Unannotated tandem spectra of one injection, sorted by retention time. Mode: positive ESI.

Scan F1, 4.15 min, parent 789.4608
strong (>30%): 111.082 143.070 125.060 231.159 253.141 771.438 355.211 369.233 772.448
medium (5-30%): 405.240 241.150 271.156 789.453 97.066 239.128 341.219 249.167 227.169 483.287 479.269 259.131 135.145 501.306 512.289 285.184 643.367 257.137 267.122 465.006 270.134 356.211 342.237 256.027 755.405 401.008 135.079

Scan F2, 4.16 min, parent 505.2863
strong (>30%): 209.117 135.080 111.082
medium (5-30%): 210.119 126.062 409.107 161.095 489.315 137.138 373.221 109.021 162.105 111.126 103.073
weak (<5%): 134.087 486.027 241.126 112.083 125.036 143.072 299.146 364.073 133.026 213.114 136.120 321.076 411.133 353.039 429.174 109.097 150.055 331.164 341.175 115.078 136.086 285.131

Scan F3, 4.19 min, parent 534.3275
strong (>30%): 115.077 125.060 209.117 239.124
medium (5-30%): 114.093 146.118 126.064 112.050 143.068 292.196 485.765 97.069 395.010 116.079 102.063 240.128 203.033 165.071 282.279 229.148 135.079 111.119 111.079 207.790 123.038 311.069 175.112 430.219 470.190 225.153 371.204 179.142 153.089 230.103 293.045 296.036

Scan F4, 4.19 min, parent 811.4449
strong (>30%): 811.444
medium (5-30%): 253.146 421.227
weak (<5%): 213.037 789.441 144.074 111.080 133.088 517.020 785.061 430.160 775.064 338.994 334.985 316.976 772.447 115.076 644.010 567.154 445.182 323.218 408.209 315.030 265.074 348.115 337.003 786.178 601.818 314.178 197.087 212.051 347.166 502.311 664.953 668.017 712.160

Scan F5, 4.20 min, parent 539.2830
strong (>30%): 539.282
medium (5-30%): 209.117
weak (<5%): 161.088 245.020 115.054 536.620 239.017 401.192 231.154 111.046 388.162 209.021 103.077 519.019 392.078 226.079 115.078 191.105 111.078 174.147 435.259 135.074 210.125 232.161 321.062 199.096 339.243 345.221 277.170 492.284 494.211 347.020 241.047 269.013 230.134 367.047

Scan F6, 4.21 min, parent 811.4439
strong (>30%): 811.449
medium (5-30%): 259.151
weak (<5%): 381.238 111.080 465.307 235.136 450.231 123.047 142.084 362.696 251.135 548.342 707.338 711.065 259.211 419.216 378.960 257.132 328.025 192.073 253.111 517.009 723.139 244.130 251.163 253.145 343.038 709.032 417.132 524.292 327.256 484.062 573.285 617.773 771.458 283.143

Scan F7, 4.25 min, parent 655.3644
strong (>30%): 655.363
weak (<5%): 177.110 111.080 339.179 503.309 143.075 97.069 185.010 189.015 168.031 152.001 565.428 295.093 488.865 425.230 653.406 346.029 134.093 135.084 196.101 484.294 125.065 511.294 219.001 498.074 531.295 652.968 117.060 309.164 485.013 595.211 226.154 605.028 617.384 197.036 323.074

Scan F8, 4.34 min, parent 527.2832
strong (>30%): 527.281
medium (5-30%): 525.300
weak (<5%): 509.291 419.083 151.116 249.070 504.105 115.072 153.047 247.082 269.144 344.056 326.210 345.012 263.107 175.016 318.977 353.083 237.017 365.239 325.005 277.094 411.297 253.142 333.042 173.016 123.007 276.101 402.024 233.174 512.253 280.041 481.261 294.073 393.110 281.152

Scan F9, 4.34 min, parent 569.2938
strong (>30%): 569.291
medium (5-30%): 133.087 523.291 177.113 524.279 567.268 447.257 157.084 142.088
weak (<5%): 471.735 111.080 124.081 343.138 149.054 195.048 525.290 355.143 479.231 361.065 460.291 352.127 440.162 534.527 111.127 262.133 178.070 423.041 229.140 381.234 354.125 153.084 166.085 283.173 371.197 463.026 523.220

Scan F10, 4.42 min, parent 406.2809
strong (>30%): 135.080
medium (5-30%): 209.119 237.112 373.219 107.051 136.085 238.115 115.078 259.151 103.037 145.083 191.105 219.100 103.016 245.138 171.115 173.100 211.151 144.102 186.059 233.138 215.139 159.021 351.251 198.926
weak (<5%): 296.101 191.142 345.226 210.126 292.078 123.954 95.047 190.089 335.204 251.125 279.083

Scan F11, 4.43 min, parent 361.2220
strong (>30%): 115.074
medium (5-30%): 135.080 97.062 135.120 155.083 219.030 213.126 183.030 175.109 156.069 149.130 170.133 241.104 166.988 130.081 229.106 192.104
weak (<5%): 326.305 195.044 319.171 191.114 162.131 359.263 165.086 215.136 342.310

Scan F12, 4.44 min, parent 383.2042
strong (>30%): 383.206
medium (5-30%): 111.078 135.084 157.099 257.136 162.104 217.121 365.255 207.089 111.051 143.084
weak (<5%): 235.112 202.106 201.065 137.084 213.101 251.010 193.087 312.136 306.998 107.050 185.128 269.121 353.104 294.031 308.724 310.165 116.076 286.102 253.156 262.123 202.980 211.890 180.033 302.049

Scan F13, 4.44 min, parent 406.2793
strong (>30%): 135.082 209.118
medium (5-30%): 103.041 237.115 373.223 173.097 145.058 177.094 339.204 107.052 266.116 116.084 211.138 209.018 115.092 136.092 347.183 97.064 303.205 189.057 137.090 185.077 229.143 253.101 299.058 146.038 151.094 401.020 387.001 201.087 248.091 115.075 267.128 289.148 345.227 291.100

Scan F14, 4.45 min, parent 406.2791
strong (>30%): 135.083
medium (5-30%): 173.099 237.116 115.092 209.114 351.237 97.073 245.152 202.126 399.181 103.042 99.083 139.015 215.094 179.063 239.126 105.003 239.150 274.112 364.060 145.088 190.052 324.994 370.191 374.191 323.021 244.985 192.038 272.174 121.033 309.236 258.199 175.109 333.006 325.136 240.075

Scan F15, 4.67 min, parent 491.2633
strong (>30%): 135.081 209.117 173.096
medium (5-30%): 171.104 191.105 115.076 133.065 210.119 136.084
weak (<5%): 107.049 174.103 341.171 161.094 172.106 97.067 145.070 211.116

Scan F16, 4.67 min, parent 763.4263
strong (>30%): 209.117
medium (5-30%): 135.080 210.121 173.096 125.060 143.070 199.096 191.111
weak (<5%): 341.180 253.144 271.154 325.212 333.169 307.182 102.068 177.114 763.421 133.086 133.063 221.136 301.174 136.076 111.081 161.092 127.077 325.176 443.245 595.357 97.060 351.199 319.191 512.771 387.237 245.177 449.248 227.163

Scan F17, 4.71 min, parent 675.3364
strong (>30%): 209.118
medium (5-30%): 135.080 173.095 111.080 210.117 125.060 143.070 507.253 133.083 174.078
weak (<5%): 591.242 211.112 672.363 99.083 200.103 136.082 461.247 333.171 375.003 350.673 286.035 320.185 349.151 209.020 177.110 489.246 340.982 364.166 618.826 392.198 401.699 451.061 121.100 262.122 102.140 483.290

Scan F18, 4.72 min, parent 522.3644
strong (>30%): 115.074 345.230 111.080 459.300 97.065
medium (5-30%): 135.104 213.149 117.089 165.068 231.159 96.087 190.989 102.093 346.223 187.111 280.187 118.074 359.196 196.086 229.147 121.067 99.079 147.038 209.122 344.155 98.069 236.996 125.061 351.019 460.295 334.011 352.046 459.024 503.267 277.097 452.241

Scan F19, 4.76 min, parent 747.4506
strong (>30%): 345.229 231.160 115.074 355.216
medium (5-30%): 459.295 615.369 111.079 135.100 209.120 117.090 487.285 346.228 97.065 729.443 143.071 253.144 501.326 227.168 99.080 249.171 455.281 213.148 505.301 259.155 177.110 469.277 601.033 125.058 133.168 327.204 443.200 362.032 464.269 141.061 223.112 245.141

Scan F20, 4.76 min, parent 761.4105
strong (>30%): 209.119
medium (5-30%): 210.122 173.096 115.075 135.081 111.078 333.162 239.126 327.213 231.161 345.222 143.070 729.433 253.140 191.108 199.100 112.085 711.432 107.049 125.053 111.094 463.702 139.083 270.019 341.169
weak (<5%): 146.093 575.345 683.144 552.046 632.025 470.301 239.244 455.001 179.031 125.024 277.102

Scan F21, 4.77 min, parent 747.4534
strong (>30%): 231.157 115.077 345.229 117.091 355.208 111.080
medium (5-30%): 125.059 346.239 615.378 729.438 249.173 209.120 135.101 239.137 99.082 583.361 459.284 243.154 469.270 730.445 373.229 213.153 227.170 744.053 229.144 129.093 229.025 597.353 483.295 234.175 173.077 144.077 253.140 479.284 595.049 441.291

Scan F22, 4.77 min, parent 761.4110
strong (>30%): 209.118 115.075 111.079
medium (5-30%): 239.127 143.070 345.223 135.082 191.106 173.097 210.123 615.373 225.154 334.174 481.281 469.273 711.410 319.201 729.440 195.138 758.402 116.081 146.054 253.137 275.130 212.045 575.492 144.105 385.216 479.266 196.089 247.157 452.549 133.063 437.025 593.313 125.058

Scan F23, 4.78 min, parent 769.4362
strong (>30%): 769.433
medium (5-30%): 115.077
weak (<5%): 98.069 767.089 159.080 268.089 614.092 425.219 231.154 597.346 207.027 536.258 465.258 159.113 658.859 278.991 241.137 593.973 184.074 233.113 291.101 345.211 125.062 195.040 616.370 341.235 599.001 709.056 229.027 674.992 339.181 647.250 723.291 213.147 560.998 585.348

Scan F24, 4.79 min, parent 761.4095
strong (>30%): 209.118 115.076 345.227
medium (5-30%): 231.160 173.095 135.081 111.081 95.053 210.121 333.170 143.068 116.080 225.146 181.087 389.211 107.053 615.418 253.141 423.028 483.237 260.093 161.098 99.076 351.184 233.023 501.244 219.128 123.083 349.220 135.123 191.106 211.107 355.215 615.377 315.145 743.406

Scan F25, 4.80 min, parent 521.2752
strong (>30%): 209.119 135.080
medium (5-30%): 210.121 173.099 191.106 115.073
weak (<5%): 277.042 117.050 107.053 161.096 236.996 521.281 141.018 381.036 190.023 174.100 149.047 245.010 134.087 251.133 257.028 213.031 153.125 219.094 121.061 143.067 231.161 343.036 211.141 225.086 233.158 155.086 99.044 136.089 239.023 131.030

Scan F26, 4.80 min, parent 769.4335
strong (>30%): 769.432
weak (<5%): 113.001 377.210 643.004 209.116 239.164 115.074 729.065 319.011 767.094 108.054 201.096 549.085 262.993 454.389 211.122 189.124 444.165 500.291 753.051 355.211 227.078 283.052 717.045 231.155 275.117 258.083 441.280 509.272 500.051 448.129 564.986 201.131 425.217 441.020 540.286

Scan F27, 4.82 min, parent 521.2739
strong (>30%): 209.117 135.079 237.114
medium (5-30%): 103.037 161.132 99.083 115.080 270.315 193.088 210.119 161.093 191.110 259.153 463.032 221.037 397.055 173.021 149.057 187.151 212.977 266.137 235.094 382.980 188.033 403.246 298.361 339.293 128.074 111.061 233.029 221.114 305.140 355.190 501.436 463.190 518.346

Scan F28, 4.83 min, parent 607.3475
strong (>30%): 209.118 135.081
medium (5-30%): 173.097 210.123 231.160 191.108
weak (<5%): 136.082 161.099 325.200 99.082 107.050 174.098

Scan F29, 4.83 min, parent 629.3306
strong (>30%): 629.328
medium (5-30%): 627.372 209.113 115.074
weak (<5%): 135.079 99.987 503.017 355.216 479.035 143.068 229.143 188.103 548.028 307.223 433.036 458.247 408.998 564.127 244.055 284.163 97.063 123.118 383.245 545.012 560.536 136.918 161.093 226.090 341.145 329.154 495.245 497.234 511.094 597.358 167.998 169.084

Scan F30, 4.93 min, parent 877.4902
strong (>30%): 209.117
medium (5-30%): 231.159 210.121 111.081 143.071 191.109 253.143 860.488 355.205 859.482 115.073 135.083 125.064 241.147 135.101 307.196 259.151
weak (<5%): 861.491 173.095 323.183 333.169 709.434 97.063 171.111 278.183 260.166 312.154 269.008 390.198 129.108 217.191 315.160 694.469 653.988 458.715 117.092

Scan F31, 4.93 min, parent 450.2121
strong (>30%): 131.035 265.106
medium (5-30%): 135.078 152.059 209.122 269.029 183.021 187.149 145.090 177.057 134.101 174.026 217.068 388.233 411.023 431.260 209.088 405.082 149.105 293.052 151.112 255.095 189.121 239.152 227.172 403.090 185.090 132.039 431.055 261.071 309.988 155.059 279.082 370.181 221.036 447.296

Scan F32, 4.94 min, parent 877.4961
strong (>30%): 209.116
medium (5-30%): 210.120 231.161 111.080 115.075 135.081 191.107 325.196 860.477 307.193 213.152 859.467 116.080
weak (<5%): 341.178 341.227 595.362 211.124 225.151 421.264 274.273 355.167 359.268 319.192 125.059 173.100 385.227 493.290 143.076 444.252 315.165 351.215 501.233 861.482 763.440 222.103 423.083

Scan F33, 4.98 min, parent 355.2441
strong (>30%): 355.241 209.116
medium (5-30%): 132.050 245.150 308.229 97.093 153.052 101.043 143.052 237.123 255.110 115.033 130.071 307.202 194.130 273.118 107.083 221.147 279.208 213.078 262.083 100.061 205.056 151.018 309.198 157.066 268.978 119.084 235.154 267.049 237.063 210.112 341.188 280.248 296.107 249.023

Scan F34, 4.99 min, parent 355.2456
strong (>30%): 355.247 209.117
medium (5-30%): 237.111 153.054 281.150 187.076 113.077 168.097 353.198 99.065 204.096 97.062 214.991 143.017 223.061 264.197 128.094 155.105 324.057 228.192 285.008 191.111 187.142 277.004 330.026 336.319 145.070 185.092 243.134 193.094 195.102 210.115 195.125 225.116 161.033 319.218

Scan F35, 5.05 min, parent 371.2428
strong (>30%): 294.056 115.074 185.043 262.082 186.045 208.109
medium (5-30%): 217.015 296.048 176.129 175.112 126.062 243.213 296.024 131.945 255.256 180.186 369.432 153.096 243.066 295.051 268.280 216.003 98.990 106.073 147.057 159.124 274.286 285.122 308.248 175.035 207.167 330.207 351.282 251.027 247.930 341.109

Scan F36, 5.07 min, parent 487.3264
strong (>30%): 115.076 231.164 135.104 355.246
medium (5-30%): 232.160 95.063 115.153 116.085 359.126 175.130 117.088 121.097 233.157 386.960 238.185 281.064 113.058 379.219 134.099 135.084 172.999 462.234 298.999 167.030 228.100 291.182 143.054 193.054 214.180 307.178 289.048 268.189 315.089 468.034 127.075 302.181

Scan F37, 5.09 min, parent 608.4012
strong (>30%): 345.226 115.076 231.158 573.360
medium (5-30%): 459.295 135.101 209.121 139.098 241.144 575.027 155.012 261.194 346.247 363.229 232.136 499.341 221.034 189.088 481.039 232.161 312.038 223.096 261.050 211.024 275.274 281.002 103.037 100.956 294.242 336.999 213.145 461.304 606.374 97.056 209.073 214.153

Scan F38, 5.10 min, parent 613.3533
strong (>30%): 613.356
weak (<5%): 611.334 269.134 253.142 169.100 122.067 366.011 145.012 283.027 116.078 452.283 143.080 219.006 271.249 181.123 579.338 211.079 367.023 111.071 136.107 98.065 252.075 307.187 471.031 368.207 591.045 307.007 482.281 334.161 430.194 495.077 594.002 553.295 115.077 260.071 253.197

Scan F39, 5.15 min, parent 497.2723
strong (>30%): 497.269
medium (5-30%): 209.118 135.077 139.002 115.075 181.092 401.202 459.033 339.215 419.038 239.054 272.046 193.085 197.112 346.966 265.030 210.074 365.167 289.019 357.021 386.235 432.998 495.320 263.098 160.114 203.189 307.206 171.991 201.031 482.031 99.039 247.109 385.222 457.210 205.019 297.023

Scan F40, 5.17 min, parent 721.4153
strong (>30%): 209.118 173.097
medium (5-30%): 135.081 115.074 171.102 231.160 210.122 191.106 589.335 175.112 133.066
weak (<5%): 341.172 590.338 174.101 232.164 305.176 189.126 117.091 340.188 440.275 339.187 703.401 421.256 265.147 571.317 323.177

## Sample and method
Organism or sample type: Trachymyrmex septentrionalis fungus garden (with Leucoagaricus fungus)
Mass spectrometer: maXis
Sample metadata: health: healthy; setting: Georgia (colony collection site); extract: dichloromethane-methanol 2:1; method: UPLC C18 reversed phase, maXis Q-TOF, ESI positive; latitude and longitude as deposited: 33.08 N, 81.77 W; material: fungus garden
Study: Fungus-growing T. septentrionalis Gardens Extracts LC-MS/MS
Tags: Trachymyrmex septentrionalis
MassIVE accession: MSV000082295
